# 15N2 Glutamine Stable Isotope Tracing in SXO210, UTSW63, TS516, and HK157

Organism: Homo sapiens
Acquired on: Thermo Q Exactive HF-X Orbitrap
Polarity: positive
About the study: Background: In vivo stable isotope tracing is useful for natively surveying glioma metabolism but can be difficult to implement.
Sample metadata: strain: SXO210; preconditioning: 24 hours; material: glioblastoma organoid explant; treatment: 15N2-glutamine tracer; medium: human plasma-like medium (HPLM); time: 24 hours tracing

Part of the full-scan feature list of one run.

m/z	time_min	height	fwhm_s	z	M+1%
214.179	13.58	7.8e4	9	-	-
263.204	13.58	5.6e4	13	-	-
212.119	13.58	5.5e4	35	-	-
172.152	13.60	1.0e5	92	-	-
293.988	13.60	7.0e4	13	-	-
388.126	13.60	6.0e4	16	-	-
142.097	13.60	5.2e4	21	-	-
142.086	13.60	5.1e4	50	-	-
212.115	13.60	4.9e4	21	-	-
137.071	13.60	4.6e4	44	-	-
185.092	13.60	3.8e4	18	-	-
281.050	13.60	3.7e4	35	-	-
74.061	13.62	6.3e4	20	-	-
117.102	13.62	6.2e4	29	-	-
192.014	13.62	4.3e4	6	-	-
158.117	13.62	4.1e4	30	-	-
132.076	13.64	9.9e5	5	-	-
458.345	13.64	1.4e5	57	1	39
421.172	13.64	1.2e5	42	-	-
214.098	13.64	1.1e5	27	-	-
189.073	13.64	6.4e4	13	-	-
232.979	13.64	5.8e4	82	-	-
166.086	13.64	5.6e4	12	-	-
101.060	13.64	5.5e4	29	-	-
432.085	13.64	5.5e4	36	-	-
157.097	13.64	4.2e4	24	-	-
355.068	13.66	1.5e5	106	-	-
146.081	13.66	8.9e4	46	-	-
112.050	13.66	5.8e4	25	-	-
116.107	13.66	5.7e4	22	-	-
128.953	13.68	3.3e5	91	-	-
295.102	13.68	2.8e5	112	-	-
136.021	13.68	1.7e5	98	-	-
190.050	13.68	7.9e4	20	-	-
212.112	13.68	6.5e4	54	-	-
388.253	13.68	5.5e4	60	-	-
248.953	13.68	5.0e4	53	-	-
389.228	13.68	3.9e4	10	-	-
123.078	13.70	5.6e4	12	-	-
159.076	13.70	5.6e4	54	-	-
